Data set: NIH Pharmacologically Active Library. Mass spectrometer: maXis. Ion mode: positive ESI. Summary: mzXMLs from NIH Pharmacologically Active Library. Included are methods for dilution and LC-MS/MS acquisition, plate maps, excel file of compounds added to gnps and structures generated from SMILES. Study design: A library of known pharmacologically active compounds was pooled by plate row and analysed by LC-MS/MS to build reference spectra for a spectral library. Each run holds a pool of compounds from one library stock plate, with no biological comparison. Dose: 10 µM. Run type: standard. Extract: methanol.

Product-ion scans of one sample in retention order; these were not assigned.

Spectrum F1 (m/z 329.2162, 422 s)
180.945 100
164.927 68
134.938 58
162.933 56
144.939 54
184.931 39
182.939 37
118.949 35
210.990 35
259.030 35
131.092 34
160.921 34
261.029 34
154.990 33
195.070 33
198.983 33
120.948 32
243.062 32
91.053 31
204.980 31
326.281 31
102.914 30
130.996 30
167.006 30
202.965 30
116.934 29
222.134 29
290.155 29

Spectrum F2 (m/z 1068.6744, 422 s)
553.254 100
554.258 43
537.385 11
555.260 10
538.389 6
553.367 6
553.156 4
551.405 4
556.377 3
643.318 3
553.097 3
553.030 3
472.178 3
544.883 3
515.690 3
553.955 2
419.167 2
555.356 2
552.381 2
552.702 2
333.104 2
530.145 2
143.017 2
541.399 2
583.382 2
538.874 2
552.913 2
1066.691 2

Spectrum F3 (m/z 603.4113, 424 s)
603.408 100
537.395 38
177.159 14
251.159 13
158.985 13
50.943 12
234.995 12
211.123 12
345.284 11
441.731 11
133.087 11
227.173 11
238.989 10
252.982 10
270.972 10
204.004 10
601.438 9
412.918 9
480.684 9
369.211 9
487.801 9
143.079 9
419.900 8
502.295 8
517.354 8
126.064 8
556.325 8
152.947 8

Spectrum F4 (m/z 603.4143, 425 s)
537.395 100
542.952 70
539.397 66
117.090 63
167.148 54
445.404 54
149.047 52
538.398 52
389.166 50
255.140 49
594.448 49
365.309 48
166.968 47
234.997 44
162.926 42
459.297 42
450.248 40
180.946 37
443.239 35
287.065 34
361.110 34
396.114 31
531.383 31
575.043 31
538.985 26
557.392 23
483.245 19
538.500 17

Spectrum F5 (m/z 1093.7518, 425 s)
577.334 100
240.960 38
578.337 38
579.332 34
409.149 28
242.956 13
411.147 13
580.328 11
410.153 9
581.340 8
221.030 6
582.359 6
412.148 6
243.938 6
215.887 5
322.117 5
477.739 5
512.806 5
241.962 5
594.375 5
369.200 5
459.079 5
577.460 5
202.982 5
388.036 5
413.121 5
444.153 5
491.065 5

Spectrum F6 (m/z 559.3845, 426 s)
559.379 100
190.024 15
332.113 15
379.187 14
277.104 11
557.307 11
162.942 10
358.878 10
387.350 10
557.472 10
119.086 9
284.038 8
394.235 8
556.415 8
474.903 8
149.100 7
556.462 7
465.323 6
516.314 6
524.173 6
293.969 5
244.921 4
297.140 3

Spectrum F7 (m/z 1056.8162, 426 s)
538.397 100
537.393 99
539.395 56
540.396 18
541.395 3

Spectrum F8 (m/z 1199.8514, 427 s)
537.390 100
685.430 40
538.402 31
539.390 26
334.892 19
521.065 18
107.964 16
689.270 16
686.435 14
536.438 14
184.890 13
581.701 13
685.522 13
686.325 13
539.346 12
170.973 11
464.876 11
600.339 11
536.834 11
352.905 11
688.292 11
128.936 10
427.846 10
445.026 10
510.362 10
444.069 10
467.261 10
332.890 10

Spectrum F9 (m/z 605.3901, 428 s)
537.389 100
538.388 72
603.405 32
385.229 28
231.141 27
326.274 24
587.181 24
287.038 23
180.938 22
603.446 22
503.317 22
539.757 21
561.694 21
564.434 21
373.149 20
255.092 19
243.161 19
179.170 18
251.958 18
343.106 18
415.308 18
250.971 18
595.549 18
605.397 18
311.099 17
329.102 17
351.253 17
391.249 17

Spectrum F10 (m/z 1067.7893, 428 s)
553.364 100
538.386 57
537.392 48
554.366 47
552.405 45
551.411 39
555.342 37
552.369 36
556.349 36
381.185 33
555.443 32
547.353 29
324.744 28
414.866 28
143.012 28
532.071 28
881.498 27
477.278 26
570.317 26
553.419 25
344.774 24
1028.370 24
555.260 23
410.298 22
319.902 21
615.803 21
381.142 21
539.544 21

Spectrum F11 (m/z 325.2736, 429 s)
230.988 100
180.949 80
259.027 62
116.932 60
162.934 57
221.000 52
182.097 43
165.024 42
273.044 42
182.941 41
113.994 40
204.954 39
159.948 38
219.005 38
163.130 38
102.910 36
91.053 35
178.936 35
220.973 34
301.081 34
134.935 33
144.928 33
177.944 33
142.907 32
145.979 32
113.934 32
132.914 31
146.923 31

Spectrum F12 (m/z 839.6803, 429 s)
837.555 100
538.391 85
325.270 66
537.391 64
326.261 38
539.397 38
385.327 33
347.144 28
432.651 28
162.049 27
321.242 27
369.195 27
837.413 27
430.402 25
369.264 24
416.790 24
479.250 24
716.516 24
727.463 24
818.622 24
668.741 23
675.319 23
580.228 22
404.249 22
478.801 22
327.267 21
327.865 21
793.561 21

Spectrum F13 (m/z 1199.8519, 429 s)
537.397 100
685.432 32
538.395 32
686.423 24
687.252 18
539.392 17
204.986 15
540.390 15
115.023 13
324.224 13
501.711 13
685.537 13
481.955 12
686.584 12
689.256 12
370.210 12
683.318 12
306.884 12
370.348 11
170.970 11
354.900 11
388.298 11
452.781 11
513.013 11
537.449 11
335.028 11
352.893 11
334.875 10

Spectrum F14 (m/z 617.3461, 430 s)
240.959 100
579.333 41
409.138 35
242.950 31
577.324 27
241.971 21
410.139 19
331.114 18
411.146 17
175.083 16
234.994 16
44.963 16
241.126 16
231.968 15
418.156 15
186.928 15
571.321 15
571.868 15
195.056 14
273.053 14
579.432 14
168.933 14
401.141 14
537.384 14
162.942 14
222.943 14
263.053 13
336.199 13

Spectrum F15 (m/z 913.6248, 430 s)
399.210 100
400.214 25
401.204 21
537.394 11
538.395 5
243.069 5
398.945 4
531.397 4
166.806 4
339.411 4
161.034 4
304.715 3
398.455 3
515.116 3
117.090 3
911.632 3
104.897 3
150.132 3
398.054 3
481.243 3
546.874 3
720.453 3
373.099 3
399.086 3
539.395 3
224.103 3
295.130 3
400.034 3

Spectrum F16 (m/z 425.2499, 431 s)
382.193 100
173.095 38
211.113 38
351.130 35
381.180 33
165.067 31
383.214 30
367.192 28
177.894 27
215.131 27
423.358 27
197.093 25
199.113 23
131.083 23
353.147 22
368.175 22
392.222 22
169.091 22
182.081 22
267.113 22
168.088 21
185.090 21
276.034 21
348.279 21
155.089 20
184.893 20
181.099 19
339.169 19

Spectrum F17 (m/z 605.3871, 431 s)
537.385 100
538.401 45
603.413 36
203.027 31
540.340 30
603.477 29
387.334 27
189.021 27
431.286 27
293.996 26
193.010 24
162.934 23
394.824 23
115.072 23
185.006 23
367.194 23
331.106 22
222.081 21
483.888 21
539.366 21
188.116 21
602.057 21
145.102 20
591.583 20
116.924 18
179.056 18
180.944 18
431.786 17

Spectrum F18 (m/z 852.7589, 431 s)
537.398 100
143.013 92
539.410 58
752.487 43
338.349 39
329.218 38
218.998 36
403.189 36
117.021 35
341.147 35
253.873 34
338.088 33
242.898 32
334.078 32
438.254 32
237.073 29
538.395 29
807.940 29
155.114 28
161.024 28
144.023 27
472.010 26
850.109 26
145.014 25
337.103 25
338.191 25
850.556 25
532.223 25

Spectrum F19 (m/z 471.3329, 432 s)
471.326 100
402.286 17
158.929 16
435.334 16
469.383 16
401.045 16
116.064 16
322.049 15
322.142 15
222.975 14
135.078 14
425.338 14
180.941 13
232.991 13
260.011 12
303.070 12
310.215 12
168.990 11
290.280 11
469.323 11
361.098 11
259.164 10
406.741 10
201.784 10
256.158 10
203.260 9
302.025 9
468.513 9

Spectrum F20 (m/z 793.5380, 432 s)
793.535 100
537.398 36
534.373 26
451.274 19
790.234 18
366.657 17
662.906 17
790.194 17
708.509 16
450.294 16
276.156 15
278.135 15
484.966 15
259.167 14
366.687 14
707.434 14
791.426 14
450.784 13
609.006 13
534.876 13
686.454 13
115.067 12
281.137 12
790.284 12
175.856 12
447.296 12
691.417 12
234.994 12

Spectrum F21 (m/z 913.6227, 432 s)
399.206 100
537.386 56
401.205 50
401.149 49
311.120 38
551.411 35
459.284 34
115.020 33
464.082 32
555.152 32
907.679 31
143.014 30
269.869 30
538.392 30
358.290 29
397.363 28
911.561 27
573.335 27
911.629 27
400.209 26
402.322 26
403.286 26
414.769 26
609.313 26
156.139 25
316.154 25
228.871 22
299.884 22

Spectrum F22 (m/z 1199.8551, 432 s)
537.392 100
685.422 41
538.398 35
686.438 20
539.393 17
521.073 12
520.079 12
97.103 10
311.015 10
499.129 10
535.617 10
300.160 9
551.407 9
467.815 9
467.376 8
176.847 8
503.081 8
489.125 8
538.767 8
486.672 8
306.915 7
602.735 7
663.460 7
490.121 7
620.658 7
490.769 7
535.902 7
689.983 7

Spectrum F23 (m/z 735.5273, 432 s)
735.520 100
537.389 56
412.073 52
99.090 51
523.056 47
174.120 46
351.015 46
148.937 44
731.925 44
569.300 43
664.480 43
170.973 41
649.436 41
120.074 40
357.213 40
432.241 39
259.087 38
283.877 38
220.204 36
354.881 36
203.138 35
251.077 34
322.181 34
182.944 33
385.116 32
538.384 32
539.410 31
699.900 30

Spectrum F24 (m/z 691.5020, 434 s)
691.503 100
144.904 27
264.847 25
338.909 23
352.901 23
525.289 22
230.987 21
216.968 20
665.312 20
402.818 20
170.107 19
600.646 19
537.387 18
689.535 18
537.405 18
687.461 18
274.872 17
454.740 16
613.307 16
688.636 16
607.166 15
410.778 15
689.446 14
323.000 14
621.432 14
653.318 14
635.317 12
366.181 11

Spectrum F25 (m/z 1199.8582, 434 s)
537.392 100
538.403 76
685.435 20
539.392 15
688.555 12
686.435 12
117.021 11
537.492 10
530.590 10
506.135 10
476.852 10
301.828 10
473.044 10
688.411 10
300.126 9
538.135 9
475.284 9
503.045 9
569.306 9
158.960 9
370.302 9
143.012 8
334.883 8
538.565 8
346.032 8
551.337 7
338.879 7
402.282 7

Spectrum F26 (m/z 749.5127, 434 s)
749.506 100
711.382 39
710.362 36
537.393 33
157.121 24
240.957 22
237.144 20
695.353 20
406.658 19
447.149 19
621.249 18
175.125 17
670.054 17
709.393 17
385.151 16
519.653 16
538.409 16
722.464 15
271.959 15
537.435 15
577.345 15
286.047 14
709.373 14
333.061 14
369.781 14
722.507 14
235.089 13
695.317 13

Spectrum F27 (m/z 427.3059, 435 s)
427.302 100
211.145 33
280.123 32
292.176 31
308.171 31
394.262 29
209.112 27
183.118 26
398.260 26
167.091 25
350.172 25
383.236 25
209.136 24
277.133 24
381.297 23
269.130 23
368.251 23
381.224 22
192.200 22
297.164 21
199.143 21
335.779 21
212.117 20
266.102 20
295.129 20
409.250 20
187.075 20
199.101 20

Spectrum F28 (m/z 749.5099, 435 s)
749.500 100
537.410 46
615.393 32
487.819 30
109.098 26
130.057 26
695.426 26
710.377 24
143.951 23
261.087 23
409.145 23
336.191 23
424.271 23
181.000 22
650.349 22
399.250 22
406.994 22
691.464 22
693.333 22
161.927 21
316.132 20
424.160 20
715.498 20
703.511 20
149.124 19
431.100 19
712.509 19
745.530 19

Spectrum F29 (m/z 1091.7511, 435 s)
577.334 100
579.334 72
578.332 68
580.330 35
409.142 33
240.957 28
242.956 23
411.138 20
337.920 11
330.208 11
574.336 10
395.861 10
198.969 10
420.708 10
515.947 9
553.844 9
565.280 9
190.801 9
487.010 9
540.705 9
225.909 8
347.210 8
537.385 8
573.044 8
391.709 8
413.234 8
538.573 8
541.135 8

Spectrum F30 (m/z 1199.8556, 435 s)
537.388 100
539.393 40
538.390 34
685.439 34
686.415 27
600.977 20
607.393 15
691.288 14
487.326 14
329.095 14
538.564 14
409.914 13
410.854 13
687.495 13
291.078 12
656.373 12
386.128 12
282.888 11
318.899 11
569.390 11
631.434 11
552.323 10
342.166 10
707.312 10
703.443 9
354.899 9
540.432 9
276.881 9

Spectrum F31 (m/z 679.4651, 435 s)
679.457 100
539.394 42
439.219 37
537.395 30
327.094 29
538.397 29
135.108 26
384.140 26
527.837 25
397.315 25
641.951 24
625.775 23
417.363 23
677.762 23
231.995 22
515.369 22
677.931 22
261.058 22
237.113 21
384.105 21
235.003 20
180.911 20
383.263 20
646.371 20
329.239 19
470.147 19
566.336 19
677.499 19

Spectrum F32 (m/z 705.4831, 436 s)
705.474 100
199.143 11
236.105 11
503.414 10
537.410 10
384.104 10
434.760 9
703.658 9
273.154 9
277.099 9
619.393 9
300.059 9
373.244 9
702.413 8
413.286 8
356.073 8
412.182 8
650.516 8
351.163 7
412.004 7
659.470 7
670.449 7
703.510 7
355.188 6
650.186 6
670.603 6
703.383 6
457.340 6

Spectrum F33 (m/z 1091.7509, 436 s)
577.331 100
578.329 35
409.143 33
580.332 26
579.327 26
240.954 18
411.146 14
537.392 11
242.962 9
577.098 9
185.973 8
548.638 8
577.439 8
176.928 8
573.505 8
409.229 7
361.181 7
508.594 7
387.110 7
583.491 7
226.940 7
331.206 7
462.920 7
515.417 7
495.111 7
435.511 6
322.059 6
450.259 6

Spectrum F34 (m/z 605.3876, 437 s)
603.445 100
537.386 52
538.394 48
232.960 19
345.173 19
603.325 18
197.084 17
605.379 16
502.089 15
538.443 15
150.103 15
375.246 15
538.254 15
467.728 14
540.402 14
421.173 14
517.476 13
599.357 13
283.259 13
563.426 13
603.360 13
355.405 12
495.798 12
307.176 12
483.384 12
538.628 12
112.845 12
419.919 12

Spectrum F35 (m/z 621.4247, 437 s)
242.958 100
240.953 73
579.334 50
411.138 43
621.419 41
619.403 38
241.958 30
409.147 25
578.350 24
577.327 23
581.334 23
215.142 21
216.985 20
171.801 20
350.678 20
522.827 20
537.374 20
244.957 19
162.923 18
324.844 18
437.228 18
240.261 18
537.261 18
170.932 18
210.970 18
219.001 17
330.102 17
410.148 17

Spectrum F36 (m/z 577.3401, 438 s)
242.959 100
240.956 68
409.141 66
540.825 38
170.942 36
411.159 34
273.135 28
501.372 28
574.493 26
211.051 26
531.469 26
530.726 24
143.017 24
192.863 24
142.078 23
183.933 23
184.881 23
182.938 23
577.342 23
491.267 22
574.336 22
447.274 22
433.856 20
179.178 20
170.931 19
193.148 19
208.946 19
575.337 19

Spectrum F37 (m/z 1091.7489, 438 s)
577.329 100
579.337 44
578.339 41
411.144 38
240.959 32
580.332 26
409.147 17
410.140 14
242.955 13
412.170 10
329.210 10
528.757 9
577.472 9
241.968 9
265.967 8
413.132 8
552.992 8
427.322 8
143.012 8
170.939 8
401.404 7
402.174 7
428.261 7
581.326 7
178.938 7
516.901 7
571.453 7
582.257 7

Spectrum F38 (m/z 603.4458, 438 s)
537.383 100
603.443 68
538.396 46
525.362 25
566.596 23
401.149 21
142.161 20
121.062 19
465.953 19
158.977 18
291.863 18
562.421 18
507.241 17
97.030 17
460.030 16
382.281 15
601.399 15
393.737 14
418.164 14
252.125 14
539.419 13
415.028 11
539.368 11
559.380 11
488.236 9
565.436 9
465.141 7
541.719 6

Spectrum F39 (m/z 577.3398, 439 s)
240.959 100
168.935 65
410.146 47
575.411 40
242.953 29
540.853 26
223.953 23
170.952 22
119.077 19
435.736 19
241.963 19
533.329 19
539.437 17
143.022 16
234.274 16
310.268 16
206.107 16
222.945 16
375.798 16
400.655 16
537.413 16
216.985 15
451.396 15
224.952 15
409.139 15
501.323 15
401.739 14
198.938 14

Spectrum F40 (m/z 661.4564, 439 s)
495.253 100
550.701 88
496.266 70
449.213 67
512.210 67
659.426 66
118.087 64
266.180 62
383.136 60
365.156 58
495.303 58
140.038 55
317.965 55
552.318 55
596.880 55
382.270 53
603.292 53
466.718 51
615.419 51
439.208 49
551.339 49
616.455 49
401.225 48
115.110 47
440.206 47
657.398 47
333.104 45
413.132 45

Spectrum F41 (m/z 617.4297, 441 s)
242.952 100
577.339 80
240.956 65
297.225 54
190.988 44
538.397 44
615.412 43
579.344 43
153.166 39
212.038 38
336.888 36
409.142 35
579.479 35
587.407 35
329.102 35
168.938 34
411.140 34
184.881 33
384.319 33
537.401 32
276.021 32
563.374 32
570.393 32
613.848 31
319.155 29
488.302 29
271.335 28
593.350 28

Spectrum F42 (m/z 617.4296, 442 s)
240.954 100
409.148 71
577.327 55
242.955 50
579.332 50
578.328 33
580.332 33
97.993 30
150.926 25
181.058 25
410.147 25
168.933 24
520.382 23
89.987 23
224.984 22
153.019 22
210.967 21
222.949 21
301.240 21
152.915 21
228.101 21
158.974 20
261.039 20
139.006 20
140.944 20
592.357 20
615.462 20
79.047 19

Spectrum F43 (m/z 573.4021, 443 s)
240.958 100
168.932 90
371.823 72
196.947 71
409.158 71
469.344 65
328.196 63
186.945 61
305.900 61
559.149 61
122.102 60
227.194 58
527.411 58
571.805 58
259.138 56
366.286 56
413.261 56
503.316 56
571.400 56
499.146 53
234.957 51
89.006 50
217.173 50
551.962 49
224.037 46
529.828 43
569.000 43
400.340 42

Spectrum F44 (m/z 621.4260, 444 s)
240.957 100
577.327 83
242.957 63
579.323 41
170.935 39
311.281 34
537.391 33
578.342 32
186.949 30
411.136 30
409.144 29
192.951 29
538.388 27
222.906 26
216.156 26
224.958 26
410.149 25
444.219 24
618.512 21
161.087 20
249.006 20
166.921 20
198.142 19
410.495 19
619.419 19
194.855 19
158.997 18
188.949 18

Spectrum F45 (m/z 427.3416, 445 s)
227.117 100
173.008 88
313.205 82
183.105 79
227.164 73
410.289 71
148.112 68
172.080 68
182.102 68
268.830 67
161.097 65
343.186 65
130.050 62
130.955 61
209.115 61
225.124 61
155.086 59
183.159 59
234.994 59
253.134 59
228.098 55
271.903 55
324.184 55
382.234 55
184.889 53
311.296 53
293.129 51
339.124 51

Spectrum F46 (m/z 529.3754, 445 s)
529.372 100
143.015 54
173.137 13
352.193 13
360.228 13
254.218 12
484.366 12
246.793 12
474.186 12
231.168 11
327.302 11
191.142 10
439.191 10
150.134 10
276.927 9
284.111 9
416.204 9
86.097 9
278.872 8
322.195 8
359.232 8
526.849 8
88.017 7
385.213 7
45.969 7
346.776 7
371.228 7
441.212 7

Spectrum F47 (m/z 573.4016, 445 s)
240.954 100
378.078 73
570.367 60
571.353 55
163.104 51
193.087 51
119.906 48
265.148 48
347.202 48
480.299 48
537.405 46
421.226 44
341.765 41
219.785 40
168.935 35
311.292 35
532.327 35
527.375 34
290.792 33
409.151 33
389.310 30
456.204 30
571.396 30
392.253 29
560.228 22
566.904 18
161.178 16

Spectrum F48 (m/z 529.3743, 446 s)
143.014 100
527.307 43
474.481 38
336.721 36
161.032 35
526.355 34
205.011 34
210.017 31
166.161 30
255.862 30
115.021 29
173.103 28
474.568 28
238.172 27
312.245 27
322.217 26
262.127 26
192.098 25
104.999 24
297.257 24
157.103 24
285.320 24
315.185 24
322.120 23
133.030 23
184.892 22
312.871 22
329.243 21

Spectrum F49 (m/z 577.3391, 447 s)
240.960 100
242.957 96
108.920 24
495.223 23
170.939 21
189.950 21
271.027 21
340.111 21
94.069 20
297.044 20
532.383 20
134.101 20
140.946 19
381.305 19
409.157 19
229.121 18
347.132 18
213.147 18
238.894 17
426.213 17
186.947 16
461.278 16
223.064 16
350.403 16
168.936 15
291.887 15
129.980 15
265.771 15

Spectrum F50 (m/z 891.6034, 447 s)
537.394 100
377.184 31
538.393 30
378.196 19
276.885 15
539.398 14
852.757 14
314.895 14
665.389 14
685.448 14
247.845 13
486.997 13
540.407 13
291.125 12
484.939 12
889.025 12
228.143 11
352.773 11
535.345 11
244.853 11
504.769 11
269.130 11
290.158 11
599.666 11
383.220 11
889.589 11
276.977 10
313.058 10

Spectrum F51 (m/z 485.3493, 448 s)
309.150 100
184.890 98
182.099 90
67.054 86
142.867 84
320.140 82
183.863 80
433.388 71
206.119 69
134.960 67
328.102 67
413.687 65
483.546 65
223.876 63
447.207 63
482.273 63
278.145 61
284.810 61
439.335 61
453.229 59
482.290 59
483.231 55
425.518 51
426.249 49
204.248 47
199.062 41
398.109 41
404.785 37
